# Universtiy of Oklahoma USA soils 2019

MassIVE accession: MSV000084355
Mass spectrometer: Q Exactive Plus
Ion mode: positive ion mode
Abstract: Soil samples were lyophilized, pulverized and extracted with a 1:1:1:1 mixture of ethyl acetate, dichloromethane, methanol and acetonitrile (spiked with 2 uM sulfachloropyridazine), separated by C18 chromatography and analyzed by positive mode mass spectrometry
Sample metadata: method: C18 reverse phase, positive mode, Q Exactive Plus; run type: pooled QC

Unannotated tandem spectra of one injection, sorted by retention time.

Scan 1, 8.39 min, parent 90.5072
62.9821: 28, 70.0658: 29, 72.0813: 999, 73.0846: 35

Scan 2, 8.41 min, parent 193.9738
58.0658: 280, 107.0493: 171, 135.0440: 999, 176.0708: 37

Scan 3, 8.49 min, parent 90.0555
70.0657: 48, 72.0450: 40, 72.0814: 999, 90.0553: 115

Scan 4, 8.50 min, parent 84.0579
56.0502: 729, 57.0536: 31, 70.0777: 26, 72.9185: 29, 84.0559: 999

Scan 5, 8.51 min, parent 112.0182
70.0658: 44, 79.9969: 52, 88.0045: 71, 89.0023: 999, 97.0101: 39, 98.0076: 563, 100.0122: 35, 101.0114: 56, 107.0126: 30, 112.0181: 317

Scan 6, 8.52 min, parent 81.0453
54.0346: 992, 71.9029: 94, 79.0548: 307, 81.0452: 999

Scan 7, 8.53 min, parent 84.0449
50.9162: 9, 56.0502: 230, 57.0536: 49, 72.9490: 10, 84.0449: 999

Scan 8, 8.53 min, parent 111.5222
57.9355: 37, 70.0657: 57, 78.9996: 32, 88.0046: 999, 89.0023: 449, 97.0098: 449, 98.0076: 292

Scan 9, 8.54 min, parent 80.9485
54.0346: 999, 79.0547: 140, 80.9482: 388

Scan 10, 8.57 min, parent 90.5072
70.0656: 65, 72.0813: 999

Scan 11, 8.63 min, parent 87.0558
56.0372: 63, 59.0610: 314, 70.0657: 999, 87.0558: 421

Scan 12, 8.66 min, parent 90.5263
70.0655: 53, 71.8992: 42, 72.0813: 999

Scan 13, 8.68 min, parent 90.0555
70.0656: 30, 72.0448: 29, 72.0813: 999, 90.0553: 105

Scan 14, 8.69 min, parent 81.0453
54.0345: 926, 71.9020: 124, 79.0546: 132, 81.0453: 999

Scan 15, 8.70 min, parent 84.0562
56.0502: 756, 57.0535: 186, 62.0411: 28, 84.0560: 999

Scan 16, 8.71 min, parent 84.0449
56.0502: 230, 57.0535: 63, 65.9439: 9, 72.1043: 11, 84.0449: 999

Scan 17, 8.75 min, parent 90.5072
65.0391: 38, 70.0656: 53, 72.0813: 999

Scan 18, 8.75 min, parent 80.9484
54.0346: 999, 65.9709: 48, 79.0546: 97, 80.9482: 290

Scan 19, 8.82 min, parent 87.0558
59.0610: 141, 70.0657: 999, 87.0557: 261

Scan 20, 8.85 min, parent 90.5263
70.0658: 57, 71.9003: 47, 72.0813: 999, 75.0342: 31

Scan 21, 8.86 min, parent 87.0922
59.0610: 73, 60.0450: 28, 70.0657: 589, 87.0921: 999

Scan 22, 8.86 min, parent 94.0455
62.0243: 68, 71.0296: 999, 80.0348: 297, 83.0388: 44

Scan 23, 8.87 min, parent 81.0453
54.0346: 955, 71.0675: 75, 79.0548: 100, 81.0452: 999

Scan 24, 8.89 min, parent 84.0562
56.0502: 629, 57.0536: 323, 67.0296: 19, 84.0560: 999

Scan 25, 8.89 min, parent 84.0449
56.0502: 248, 57.0535: 132, 67.0546: 14, 84.0449: 999

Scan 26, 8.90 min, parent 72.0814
53.0393: 10, 55.0185: 34, 55.0550: 392, 56.0503: 24, 57.0580: 92, 72.0813: 999

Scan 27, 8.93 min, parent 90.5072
65.0063: 23, 70.0655: 39, 72.0813: 999, 83.8941: 24

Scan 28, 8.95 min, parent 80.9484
53.9984: 36, 54.0346: 999, 79.0547: 41, 80.9483: 159

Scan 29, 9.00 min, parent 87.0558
59.0610: 161, 60.0451: 57, 64.0701: 20, 70.0657: 999, 87.0559: 260

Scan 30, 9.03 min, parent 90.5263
70.0657: 46, 72.0813: 999
